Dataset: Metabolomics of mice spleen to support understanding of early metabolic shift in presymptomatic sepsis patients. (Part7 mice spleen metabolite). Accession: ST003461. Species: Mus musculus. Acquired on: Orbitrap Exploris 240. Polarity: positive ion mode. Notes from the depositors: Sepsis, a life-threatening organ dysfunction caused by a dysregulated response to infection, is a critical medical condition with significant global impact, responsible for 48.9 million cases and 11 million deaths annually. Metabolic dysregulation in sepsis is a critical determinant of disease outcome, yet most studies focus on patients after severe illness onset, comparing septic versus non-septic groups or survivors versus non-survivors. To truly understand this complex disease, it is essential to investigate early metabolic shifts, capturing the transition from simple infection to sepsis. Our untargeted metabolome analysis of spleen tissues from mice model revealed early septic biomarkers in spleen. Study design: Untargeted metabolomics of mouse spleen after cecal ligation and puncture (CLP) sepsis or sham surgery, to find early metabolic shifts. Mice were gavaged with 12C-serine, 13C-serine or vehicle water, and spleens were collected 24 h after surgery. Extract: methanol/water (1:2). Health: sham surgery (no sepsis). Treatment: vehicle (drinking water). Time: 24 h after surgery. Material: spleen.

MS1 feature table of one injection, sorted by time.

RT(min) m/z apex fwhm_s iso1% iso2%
4.75 251.106 1.6e6 3 - -
4.75 86.096 1.2e6 3 - -
4.75 343.209 5.6e5 3 - -
4.75 719.071 4.7e5 4 - -
4.75 726.348 4.3e5 3 - -
4.75 645.420 3.5e5 3 95 -
4.75 726.097 3.3e5 3 57 -
4.75 396.222 2.4e5 3 - -
4.75 725.972 2.3e5 3 - -
4.75 652.582 2.3e5 4 - -
4.75 799.078 2.3e5 4 - -
4.76 424.217 4.6e5 2 - -
4.77 303.180 1.2e6 3 33 -
4.77 348.071 2.9e5 2 - -
4.77 292.169 2.8e5 3 - -
4.78 219.712 9.8e5 3 - -
4.78 286.187 7.0e5 3 - -
4.78 487.251 6.8e5 3 - -
4.78 298.115 3.3e5 3 - -
4.78 208.653 2.7e5 3 - -
4.79 303.145 1.5e6 3 18 -
4.79 253.068 6.2e5 3 - -
4.79 376.102 3.8e5 3 - -
4.79 166.072 3.3e5 3 - -
4.79 162.076 2.6e5 3 - -
4.80 488.265 2.0e6 3 51 -
4.80 544.315 1.6e6 3 51 -
4.80 127.050 4.1e5 3 - -
4.80 473.272 4.0e5 3 67 -
4.80 323.064 3.5e5 3 - -
4.80 225.087 2.7e5 3 - -
4.80 313.174 2.6e5 3 - -
4.80 319.866 2.5e5 3 36 -
4.82 398.204 1.8e6 3 19 -
4.82 290.135 1.6e6 3 12 -
4.82 127.070 5.6e5 3 9 -
4.82 485.326 5.3e5 4 46 -
4.82 407.207 4.7e5 3 - -
4.82 339.059 4.4e5 3 - -
4.82 359.723 4.3e5 3 - -
4.82 229.155 3.3e5 3 - -
4.82 272.124 3.0e5 2 - -
4.82 236.128 2.9e5 7 16 87
4.83 288.203 1.3e6 3 12 -
4.83 417.222 8.8e5 3 - -
4.83 414.906 3.0e5 3 - -
4.84 592.655 1.2e6 3 94 -
4.84 258.145 3.6e5 3 - -
4.84 156.138 2.6e5 3 - -
4.85 384.188 1.0e6 3 18 -
4.85 400.230 2.7e5 3 - -
4.86 311.124 1.1e6 3 14 -
4.86 301.205 1.0e6 3 28 -
4.86 416.262 8.6e5 3 - -
4.86 318.177 7.6e5 3 - -
4.86 315.646 4.3e5 3 - -
4.86 261.090 4.0e5 5 - -
4.86 104.071 3.9e5 3 - -
4.86 279.101 3.6e5 5 - -
4.86 237.163 2.8e5 3 - -
4.86 630.286 2.7e5 3 - -
4.86 183.076 2.3e5 3 - -
4.86 255.095 2.0e5 3 - -
4.87 477.249 9.0e5 3 - -
4.87 252.159 8.4e5 6 14 -
4.87 222.656 6.7e5 3 - -
4.87 517.160 4.8e5 2 - -
4.87 260.161 3.3e5 3 - -
4.87 74.060 3.1e5 27 - -
4.87 317.159 2.9e5 3 - -
4.87 227.100 2.1e5 3 - -
4.87 397.207 2.0e5 3 - -
4.88 306.166 2.0e6 3 15 -
4.88 445.733 1.4e6 3 46 -
4.88 345.213 6.7e5 3 - -
4.88 375.235 5.3e5 3 - -
4.88 187.108 3.7e5 3 - -
4.88 604.896 3.5e5 2 56 -
4.88 288.155 3.3e5 3 - -
4.88 270.145 3.0e5 3 - -
4.88 732.379 2.2e5 3 46 -
4.89 603.262 5.2e5 3 - -
4.89 424.207 5.1e5 3 42 -
4.89 317.182 2.4e5 3 - -
4.89 400.255 2.1e5 3 43 -
4.91 384.711 7.2e5 2 43 -
4.91 495.273 6.4e5 3 46 -
4.91 345.225 4.1e5 3 - -
4.91 331.198 3.5e5 3 - -
4.91 431.261 3.4e5 3 - -
4.91 376.679 2.2e5 3 - -
4.91 304.187 2.2e5 3 - -
4.92 320.182 1.7e6 3 32 -
4.92 359.240 1.4e6 3 - -
4.92 415.197 9.9e5 3 41 -
4.92 401.731 6.6e5 3 44 -
4.92 244.129 6.5e5 5 - -
4.92 401.982 5.7e5 3 - -
4.92 277.134 5.4e5 2 - -
4.92 237.090 3.9e5 3 - -
4.92 639.358 2.5e5 3 - -
4.93 251.064 7.6e5 3 - -
4.93 113.035 6.9e5 3 - -
4.93 317.218 5.9e5 3 - -
4.93 476.278 5.1e5 5 54 -
4.93 802.455 4.4e5 3 96 -
4.93 272.682 3.7e5 3 - -
4.93 733.274 3.6e5 3 - -
4.93 733.108 2.6e5 3 - -
4.93 404.175 2.6e5 3 - -
4.93 81.033 2.3e5 3 - -
4.93 511.809 2.3e5 3 121 -
4.94 613.971 9.8e5 4 - -
4.94 613.770 8.8e5 3 - -
4.94 614.172 8.4e5 4 - -
4.94 614.372 6.3e5 3 - -
4.94 767.212 6.0e5 3 56 -
4.94 153.066 5.7e5 3 - -
4.94 766.961 3.6e5 4 151 -
4.94 511.978 3.3e5 3 - -
4.94 545.296 2.6e5 3 80 -
4.94 614.572 2.6e5 4 - -
4.94 303.166 2.5e5 3 - -
4.94 316.234 2.3e5 3 - -
4.94 238.144 2.3e5 14 - -
4.94 234.650 2.3e5 2 - -
4.94 511.644 2.2e5 3 - -
4.95 411.272 1.5e6 3 20 -
4.95 356.745 1.3e6 3 30 -
4.95 359.265 1.2e6 3 - -
4.95 260.635 9.8e5 3 - -
4.95 206.139 9.0e5 3 - -
4.95 432.220 8.0e5 2 - -
4.95 604.318 6.6e5 3 - -
4.95 318.631 6.3e5 3 29 -
4.95 283.158 6.2e5 3 16 -
4.95 197.626 5.9e5 3 - -
4.95 520.263 4.4e5 2 - -
4.95 302.663 3.2e5 3 - -
4.95 318.127 2.7e5 3 - -
4.95 129.102 2.5e5 3 - -
4.95 427.278 2.5e5 3 - -
4.95 454.241 2.5e5 3 - -
4.95 398.204 2.1e5 3 - -
4.95 640.916 2.1e5 3 - -
4.96 471.220 1.1e6 3 - -
4.96 422.240 9.1e5 3 21 -
4.96 621.373 2.1e5 3 - -
4.97 176.092 1.6e6 3 - -
4.97 144.066 4.5e5 3 - -
4.97 231.134 4.0e5 3 - -
4.97 274.140 4.0e5 4 - -
4.97 301.133 4.0e5 2 26 -
4.97 112.051 2.8e5 4 - -
4.97 116.071 2.5e5 11 - -
4.98 697.436 1.6e6 3 71 -
4.98 480.293 1.4e6 3 - -
4.98 482.236 1.1e6 3 20 -
4.98 725.946 9.7e5 3 76 -
4.98 86.096 7.6e5 2 - -
4.98 232.137 5.9e5 3 - -
4.98 483.266 3.6e5 3 - -
4.98 368.229 3.5e5 4 - -
4.98 607.319 2.4e5 3 - -
4.98 84.044 2.2e5 118 - -
4.98 427.234 2.2e5 3 - -
4.99 136.076 6.9e5 3 - -
4.99 248.653 5.1e5 2 - -
4.99 260.160 4.6e5 3 - -
4.99 852.961 3.9e5 3 73 -
4.99 426.984 3.0e5 3 - -
5.00 291.119 1.1e6 3 - -
5.00 126.066 1.0e6 3 - -
5.00 273.108 8.7e5 3 - -
5.00 322.107 7.4e5 3 - -
5.00 397.220 5.0e5 3 - -
5.00 225.121 4.7e5 3 - -
5.00 320.182 4.5e5 4 - -
5.00 336.096 4.5e5 2 - -
5.00 635.180 3.3e5 3 - -
5.00 315.166 3.3e5 5 - -
5.00 733.437 3.2e5 3 - -
5.02 263.124 2.1e6 3 - -
5.02 157.097 1.6e6 3 - -
5.02 448.277 6.8e5 3 - -
5.02 635.380 5.7e5 3 - -
5.02 147.076 5.2e5 3 - -
5.02 389.251 5.1e5 3 - -
5.02 498.256 4.2e5 3 - -
5.02 628.660 4.2e5 3 - -
5.02 635.581 4.1e5 3 - -
5.02 402.246 3.9e5 3 - -
5.02 70.065 3.8e5 3 - -
5.02 793.973 3.8e5 3 - -
5.02 794.224 3.0e5 3 - -
5.02 635.781 2.8e5 4 - -
5.02 529.652 2.6e5 3 - -
5.02 72.081 2.4e5 3 - -
5.02 628.803 2.3e5 3 - -
5.02 375.235 2.3e5 5 - -
